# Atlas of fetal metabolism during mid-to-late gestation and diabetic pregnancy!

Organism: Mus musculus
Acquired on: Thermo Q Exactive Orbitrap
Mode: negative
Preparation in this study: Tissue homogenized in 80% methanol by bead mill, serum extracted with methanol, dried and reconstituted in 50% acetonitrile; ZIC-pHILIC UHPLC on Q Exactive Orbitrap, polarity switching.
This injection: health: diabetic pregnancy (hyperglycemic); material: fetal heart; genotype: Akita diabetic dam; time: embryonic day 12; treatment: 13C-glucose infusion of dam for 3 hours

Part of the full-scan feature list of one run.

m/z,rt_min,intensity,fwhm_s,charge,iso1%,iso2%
346.853,15.29,1.3e4,35,-,-,-
290.029,15.35,7.6e4,138,-,-,-
288.886,15.35,5.6e4,48,-,-,-
294.911,15.35,3.6e4,74,-,-,-
272.018,15.35,3.4e4,159,-,-,-
276.901,15.35,2.3e4,60,-,-,-
320.890,15.35,1.8e4,42,-,-,-
460.842,15.35,1.7e4,48,-,-,-
235.121,15.35,1.5e4,234,-,-,-
366.843,15.35,1.4e4,38,-,-,-
260.879,15.35,1.3e4,35,-,-,-
323.873,15.35,1.2e4,24,-,-,-
312.011,15.40,9.5e4,66,-,-,-
246.929,15.40,9.4e4,70,-,-,-
368.868,15.40,2.9e4,24,-,-,-
410.823,15.40,2.6e4,41,-,-,-
426.854,15.40,2.3e4,35,-,-,-
182.998,15.40,1.9e4,63,-,-,-
206.910,15.40,1.9e4,41,-,-,-
393.956,15.40,1.4e4,52,-,-,-
332.872,15.40,1.4e4,38,-,-,-
372.877,15.40,1.4e4,74,-,-,-
548.794,15.40,1.3e4,17,-,-,-
340.896,15.40,1.2e4,31,-,-,-
262.907,15.46,9.7e4,59,-,-,-
264.908,15.46,7.6e4,48,-,-,-
234.944,15.46,4.6e4,55,-,-,-
312.901,15.46,3.8e4,52,-,-,-
271.908,15.46,3.1e4,45,-,-,-
182.979,15.46,2.5e4,38,-,-,-
255.900,15.46,2.3e4,35,-,-,-
316.892,15.46,2.1e4,38,-,-,-
308.881,15.46,1.8e4,38,-,-,-
382.864,15.46,1.8e4,21,-,-,-
337.879,15.46,1.6e4,38,-,-,-
326.851,15.46,1.4e4,35,-,-,-
246.903,15.46,1.4e4,41,-,-,-
346.876,15.46,1.2e4,85,-,-,-
343.870,15.46,1.2e4,24,-,-,-
328.878,15.52,1.6e5,41,-,-,-
394.849,15.52,1.3e5,38,-,-,-
377.982,15.52,6.8e4,41,-,-,-
330.880,15.52,4.4e4,38,-,-,-
300.916,15.52,3.5e4,34,-,-,-
238.912,15.52,3.3e4,24,-,-,-
352.863,15.52,3.0e4,17,-,-,-
448.835,15.52,2.9e4,24,-,-,-
146.965,15.52,2.8e4,20,-,-,-
247.911,15.52,2.5e4,31,-,-,-
318.888,15.52,2.2e4,17,-,-,-
335.882,15.52,2.1e4,14,-,-,-
527.971,15.52,1.9e4,24,-,-,-
372.859,15.52,1.6e4,24,-,-,-
461.964,15.52,1.6e4,27,-,-,-
266.929,15.58,1.0e5,37,-,-,-
332.900,15.58,8.2e4,27,-,-,-
370.872,15.58,7.0e4,27,-,-,-
434.842,15.58,6.9e4,31,-,-,-
303.902,15.58,5.9e4,20,-,-,-
258.909,15.58,5.5e4,20,-,-,-
436.844,15.58,5.2e4,20,-,-,-
500.812,15.58,5.2e4,20,-,-,-
250.920,15.58,4.2e4,20,-,-,-
292.908,15.58,4.1e4,65,-,-,-
417.975,15.58,3.5e4,31,-,-,-
306.921,15.58,3.4e4,37,-,-,-
371.869,15.58,3.4e4,14,-,-,-
458.827,15.58,3.3e4,14,-,-,-
352.894,15.58,3.2e4,55,-,-,-
338.884,15.58,3.0e4,14,-,-,-
405.845,15.58,3.0e4,17,-,-,-
304.900,15.58,2.7e4,34,-,-,-
239.929,15.58,2.7e4,27,-,-,-
432.858,15.58,2.7e4,17,-,-,-
388.864,15.58,2.5e4,17,-,-,-
454.838,15.58,2.4e4,14,-,-,-
483.946,15.58,2.3e4,27,-,-,-
283.906,15.58,2.1e4,17,-,-,-
378.873,15.58,1.9e4,20,-,-,-
286.922,15.58,1.8e4,41,-,-,-
312.875,15.58,1.3e4,24,-,-,-
333.879,15.58,1.1e4,21,-,-,-
344.876,15.63,1.5e5,20,-,-,-
291.895,15.63,1.5e5,20,-,-,-
364.872,15.63,1.4e5,20,-,-,-
397.858,15.63,1.2e5,17,-,-,-
311.891,15.63,1.2e5,20,-,-,-
417.854,15.63,1.0e5,17,-,-,-
372.892,15.63,9.2e4,20,-,-,-
373.884,15.63,7.7e4,17,-,-,-
438.864,15.63,7.3e4,20,-,-,-
336.888,15.63,5.8e4,17,-,-,-
376.864,15.63,4.8e4,17,-,-,-
389.870,15.63,4.7e4,10,-,-,-
442.851,15.63,4.6e4,17,-,-,-
606.778,15.63,4.0e4,14,-,-,-
478.856,15.63,4.0e4,17,-,-,-
564.791,15.63,3.2e4,41,-,-,-
320.902,15.63,3.1e4,17,-,-,-
323.882,15.63,2.9e4,17,-,-,-
589.910,15.63,2.5e4,14,-,-,-
210.080,15.63,2.0e4,17,-,-,-
434.854,15.63,1.7e4,14,-,-,-
450.841,15.69,1.2e5,20,-,-,-
503.823,15.69,7.5e4,20,-,-,-
523.818,15.69,7.1e4,23,-,-,-
556.804,15.69,7.0e4,17,-,-,-
470.837,15.69,6.8e4,20,-,-,-
366.885,15.69,6.6e4,27,-,-,-
356.884,15.69,6.5e4,17,-,-,-
419.865,15.69,5.8e4,17,-,-,-
384.875,15.69,5.7e4,17,-,-,-
576.800,15.69,4.8e4,17,-,-,-
333.898,15.69,4.2e4,13,-,-,-
409.866,15.69,4.2e4,13,-,-,-
452.851,15.69,4.2e4,20,-,-,-
101.979,15.69,4.1e4,27,-,-,-
495.834,15.69,4.0e4,13,-,-,-
462.848,15.69,4.0e4,17,-,-,-
399.869,15.69,4.0e4,17,-,-,-
386.880,15.69,3.9e4,17,-,-,-
515.830,15.69,3.9e4,13,-,-,-
558.815,15.69,3.7e4,17,-,-,-
485.837,15.69,3.3e4,20,-,-,-
396.860,15.69,3.1e4,17,-,-,-
568.812,15.69,2.7e4,13,-,-,-
472.848,15.69,2.6e4,20,-,-,-
482.826,15.69,2.4e4,27,-,-,-
314.899,15.74,1.1e5,30,-,-,-
652.788,15.74,7.6e4,30,-,-,-
609.788,15.74,6.6e4,34,-,-,-
505.833,15.74,6.4e4,20,-,-,-
538.819,15.74,5.4e4,17,-,-,-
295.405,15.74,4.3e4,30,-,-,-
694.759,15.74,3.9e4,24,-,-,-
644.783,15.74,3.1e4,14,-,-,-
894.697,15.74,3.1e4,13,-,-,-
632.790,15.80,2.7e5,24,1,11,-
401.369,15.80,1.4e5,30,-,-,-
348.386,15.80,1.2e5,30,2,51,-
760.749,15.80,8.2e4,20,-,-,-
601.803,15.80,8.2e4,24,-,-,-
732.091,15.80,7.5e4,17,-,-,-
749.759,15.80,6.4e4,20,-,-,-
767.412,15.80,6.2e4,17,-,-,-
590.813,15.80,5.5e4,20,-,-,-
686.274,15.80,5.4e4,17,2,88,-
866.713,15.80,5.2e4,17,-,-,-
800.726,15.80,4.8e4,24,-,-,-
643.795,15.80,4.8e4,20,-,-,-
825.224,15.80,3.4e4,17,-,-,-
738.754,15.86,2.6e5,20,1,18,-
771.741,15.86,2.5e5,20,1,33,-
654.786,15.86,1.8e5,24,-,-,-
526.826,15.86,1.5e5,24,-,-,-
791.737,15.86,1.5e5,20,-,-,-
908.705,15.86,1.5e5,17,-,-,-
368.383,15.86,1.5e5,24,2,47,-
453.849,15.86,1.4e5,24,-,-,-
100.975,15.86,1.3e5,10,-,-,-
844.719,15.86,1.3e5,20,-,-,-
802.738,15.86,1.3e5,17,-,-,-
683.437,15.86,1.2e5,17,-,-,-
100.957,15.86,1.1e5,34,-,-,-
877.705,15.86,1.1e5,20,1,47,-
789.402,15.86,1.1e5,14,-,-,-
897.702,15.86,1.1e5,20,-,-,-
754.080,15.86,1.0e5,14,-,-,-
707.767,15.86,9.8e4,20,-,-,-
696.774,15.86,8.7e4,17,-,-,-
983.670,15.86,6.5e4,20,-,-,-
613.296,15.86,6.3e4,20,2,120,-
719.261,15.86,6.3e4,17,2,83,-
758.750,15.86,6.1e4,24,-,-,-
715.753,15.86,6.1e4,30,-,-,-
950.684,15.86,6.0e4,17,-,-,-
560.315,15.86,5.7e4,24,2,72,-
813.731,15.86,5.2e4,20,-,-,-
873.377,15.86,5.0e4,10,-,-,-
821.717,15.86,4.9e4,17,-,-,-
739.256,15.86,4.9e4,13,2,93,-
737.415,15.86,4.8e4,17,-,-,-
772.243,15.86,4.6e4,17,-,-,-
580.310,15.86,4.2e4,24,-,-,-
865.369,15.86,4.1e4,17,-,-,-
91.637,15.86,4.0e4,13,-,-,-
449.860,15.86,4.0e4,20,-,-,-
757.744,15.86,3.7e4,20,-,-,-
633.292,15.86,3.6e4,20,2,84,-
817.395,15.86,3.4e4,14,-,-,-
182.897,15.86,3.2e4,44,-,-,-
655.288,15.86,3.1e4,13,-,-,-
752.075,15.86,2.5e4,17,-,-,-
702.095,15.86,2.1e4,14,-,-,-
171.076,15.86,2.1e4,283,-,-,-
484.849,15.91,2.0e5,34,-,-,-
378.885,15.91,1.7e5,30,-,-,-
693.759,15.91,1.5e5,24,-,-,-
832.710,15.91,9.7e4,20,-,-,-
666.278,15.91,6.2e4,27,2,86,-
885.691,15.91,5.9e4,17,-,-,-
794.727,15.91,5.6e4,20,-,-,-
830.047,15.91,5.3e4,14,-,-,-
938.674,15.91,5.2e4,17,-,-,-
688.762,15.91,4.6e4,20,-,-,-
874.700,15.91,4.4e4,20,-,-,-
303.909,15.91,4.0e4,17,-,-,-
184.987,15.91,3.8e4,128,-,-,-
674.265,15.91,3.0e4,17,-,-,-
100.973,15.97,2.2e5,34,-,-,-
122.952,15.97,2.0e5,31,-,-,-
673.764,15.97,1.9e5,24,-,-,-
122.961,15.97,1.8e5,20,-,-,-
100.981,15.97,1.6e5,37,-,-,-
726.746,15.97,1.6e5,24,-,-,-
746.743,15.97,1.3e5,27,-,-,-
100.987,15.97,1.2e5,44,-,-,-
640.777,15.97,1.2e5,24,-,-,-
188.912,15.97,1.1e5,13,-,-,-
343.895,15.97,1.0e5,30,-,-,-
779.728,15.97,1.0e5,17,-,-,-
293.919,15.97,9.8e4,20,-,-,-
134.984,15.97,9.2e4,89,-,-,-
662.772,15.97,9.1e4,30,-,-,-
852.709,15.97,8.0e4,27,-,-,-
905.690,15.97,7.9e4,17,-,-,-
359.891,15.97,7.5e4,24,-,-,-
182.971,15.97,7.2e4,248,-,-,-
228.896,15.97,6.8e4,20,-,-,-
164.977,15.97,6.7e4,27,-,-,-
140.960,15.97,6.5e4,31,-,-,-
100.970,15.97,6.5e4,20,-,-,-
799.724,15.97,6.4e4,23,-,-,-
440.885,15.97,6.3e4,37,-,-,-
759.405,15.97,5.7e4,17,-,-,-
184.941,15.97,5.7e4,27,-,-,-
166.935,15.97,5.5e4,41,-,-,-
958.673,15.97,5.2e4,14,-,-,-
122.947,15.97,4.9e4,20,-,-,-
144.993,15.97,4.4e4,41,-,-,-
100.000,16.03,2.5e5,31,-,-,-
734.733,16.03,2.4e5,17,-,-,-
620.781,16.03,2.1e5,24,1,19,-
187.954,16.03,2.0e5,23,1,14,-
147.961,16.03,2.0e5,20,-,-,-
246.942,16.03,1.9e5,23,-,-,-
253.926,16.03,1.8e5,20,-,-,-
946.662,16.03,1.7e5,20,-,-,-
165.972,16.03,1.6e5,23,-,-,-
567.799,16.03,1.6e5,20,-,-,-
200.956,16.03,1.5e5,30,-,-,-
182.987,16.03,1.4e5,37,-,-,-
587.795,16.03,1.4e5,24,1,22,-
681.751,16.03,1.2e5,14,-,-,-
356.903,16.03,1.1e5,23,-,-,-
595.783,16.03,9.8e4,14,-,-,-
204.970,16.03,8.9e4,17,-,-,-
754.730,16.03,7.7e4,14,-,-,-
124.000,16.03,7.5e4,31,-,-,-
190.954,16.03,7.0e4,20,-,-,-
723.741,16.03,6.9e4,14,3,117,-
150.961,16.03,6.7e4,27,-,-,-
183.024,16.03,6.4e4,24,-,-,-
924.678,16.03,6.1e4,27,-,-,-
131.966,16.03,5.6e4,20,-,-,-
534.813,16.03,5.2e4,23,-,-,-
409.356,16.03,5.2e4,27,-,-,-
256.926,16.03,5.0e4,17,-,-,-
399.883,16.03,5.0e4,23,-,-,-
158.987,16.03,4.9e4,23,-,-,-
99.041,16.03,4.5e4,31,-,-,-
250.939,16.03,4.4e4,14,-,-,-
178.974,16.03,4.3e4,44,-,-,-
115.000,16.03,4.0e4,65,-,-,-
183.983,16.03,3.3e4,14,-,-,-
241.217,16.03,2.9e4,193,-,-,-
100.995,16.08,2.8e5,27,-,-,-
100.974,16.08,2.1e5,24,-,-,-
82.973,16.08,1.9e5,27,-,-,-
562.797,16.08,1.7e5,17,-,-,-
100.988,16.08,1.6e5,37,-,-,-
500.823,16.08,1.5e5,17,-,-,-
122.962,16.08,1.5e5,27,-,-,-
575.787,16.08,1.2e5,13,-,-,-
962.635,16.08,1.1e5,13,-,-,-
701.747,16.08,9.2e4,14,-,-,-
461.836,16.08,8.5e4,20,-,-,-
359.870,16.08,8.5e4,17,-,-,-
100.998,16.08,8.4e4,27,-,-,-
228.957,16.08,7.6e4,27,-,-,-
469.822,16.08,7.6e4,13,-,-,-
84.989,16.08,7.4e4,34,-,-,-
302.890,16.08,7.1e4,13,-,-,-
122.954,16.08,7.1e4,17,-,-,-
168.972,16.08,7.0e4,27,-,-,-
100.979,16.08,6.5e4,41,-,-,-
670.758,16.08,5.9e4,17,-,-,-
122.976,16.08,5.8e4,20,-,-,-
81.990,16.08,5.7e4,41,-,-,-
100.980,16.08,5.5e4,40,-,-,-
270.942,16.08,5.5e4,17,-,-,-
143.031,16.08,5.1e4,34,-,-,-
116.942,16.08,4.7e4,41,-,-,-
160.963,16.08,4.5e4,62,-,-,-
163.993,16.08,4.4e4,17,-,-,-
122.973,16.08,3.8e4,23,-,-,-
244.947,16.08,3.5e4,24,-,-,-
868.685,16.08,3.3e4,14,-,-,-
184.900,16.08,3.3e4,17,-,-,-
144.954,16.08,3.1e4,44,-,-,-
363.859,16.14,2.5e5,13,-,-,-
644.743,16.14,2.3e5,13,-,-,-
424.828,16.14,2.2e5,17,-,-,-
328.887,16.14,2.1e5,20,-,-,-
856.671,16.14,1.9e5,17,-,-,-
750.707,16.14,1.6e5,13,-,-,-
383.855,16.14,1.5e5,20,-,-,-
372.877,16.14,1.4e5,20,-,-,-
293.898,16.14,1.4e5,20,-,-,-
253.905,16.14,1.4e5,24,-,-,-
872.646,16.14,1.3e5,14,-,-,-
394.859,16.14,1.2e5,17,-,-,-
578.771,16.14,1.1e5,20,-,-,-
766.681,16.14,9.3e4,14,-,-,-
290.893,16.14,6.7e4,17,-,-,-
456.858,16.14,6.3e4,17,-,-,-
122.957,16.14,6.1e4,20,-,-,-
477.809,16.14,6.0e4,13,-,-,-
100.991,16.14,5.8e4,24,-,-,-
309.893,16.14,4.8e4,13,-,-,-
99.005,16.14,3.3e4,30,-,-,-
472.807,16.19,2.7e5,20,-,-,-
538.778,16.19,2.0e5,17,-,-,-
266.913,16.19,1.5e5,27,-,-,-
516.797,16.19,1.2e5,17,-,-,-
122.983,16.19,1.2e5,17,-,-,-
371.846,16.19,1.1e5,17,-,-,-
391.841,16.19,7.6e4,14,-,-,-
269.900,16.19,6.3e4,24,-,-,-
472.832,16.19,6.3e4,13,-,-,-
212.957,16.19,4.3e4,31,-,-,-
474.805,16.19,3.8e4,14,-,-,-
224.921,16.19,3.5e4,27,-,-,-
178.933,16.25,2.5e5,27,-,-,-
554.752,16.25,2.0e5,21,-,-,-
488.781,16.25,1.7e5,35,-,-,-
388.851,16.25,1.6e5,24,-,-,-
660.717,16.25,1.3e5,13,-,-,-
410.833,16.25,1.3e5,21,-,-,-
368.841,16.25,1.2e5,24,-,-,-
434.812,16.25,1.2e5,17,-,-,-
440.801,16.25,1.2e5,17,-,-,-
344.861,16.25,1.1e5,24,-,-,-
116.953,16.25,1.1e5,14,-,-,-
676.691,16.25,1.1e5,18,-,-,-
138.957,16.25,1.0e5,34,-,-,-
306.867,16.25,1.0e5,24,-,-,-
138.946,16.25,8.9e4,24,-,-,-
138.934,16.25,8.5e4,24,-,-,-
204.944,16.25,8.3e4,27,-,-,-
782.654,16.25,8.3e4,13,-,-,-
594.745,16.25,8.2e4,17,-,-,-
138.923,16.25,8.0e4,35,-,-,-
379.833,16.25,7.9e4,17,-,-,-
101.011,16.25,7.7e4,37,-,-,-
904.593,16.25,7.3e4,10,-,-,-
309.872,16.25,6.9e4,21,-,-,-
182.955,16.25,6.7e4,62,-,-,-
204.878,16.25,6.6e4,31,-,-,-
182.954,16.25,6.4e4,27,-,-,-
488.806,16.25,6.3e4,28,-,-,-
441.800,16.25,5.8e4,14,-,-,-
138.945,16.25,5.7e4,27,-,-,-
638.734,16.25,5.3e4,21,-,-,-
203.928,16.25,4.9e4,27,-,-,-
375.843,16.25,4.5e4,17,-,-,-
493.783,16.25,4.2e4,17,-,-,-
182.903,16.25,3.9e4,31,-,-,-
556.751,16.25,3.7e4,31,-,-,-
183.029,16.25,3.6e4,76,-,-,-
182.922,16.25,3.4e4,21,-,-,-
189.931,16.25,2.7e4,17,-,-,-
181.946,16.25,2.5e4,14,-,-,-
161.956,16.31,2.5e5,27,-,-,-
116.972,16.31,2.3e5,24,-,-,-
404.825,16.31,2.1e5,31,-,-,-
426.807,16.31,1.7e5,34,-,-,-
532.770,16.31,1.6e5,27,-,-,-
116.962,16.31,1.5e5,31,-,-,-
570.726,16.31,1.4e5,35,-,-,-
116.943,16.31,1.2e5,18,-,-,-
466.760,16.31,1.2e5,45,-,-,-
504.755,16.31,1.2e5,35,-,-,-
384.815,16.31,1.1e5,31,-,-,-
269.880,16.31,1.1e5,24,-,-,-
450.786,16.31,1.1e5,38,-,-,-
692.664,16.31,9.1e4,28,-,-,-
97.982,16.31,8.7e4,38,-,-,-
203.907,16.31,8.5e4,24,-,-,-
798.629,16.31,7.6e4,28,-,-,-
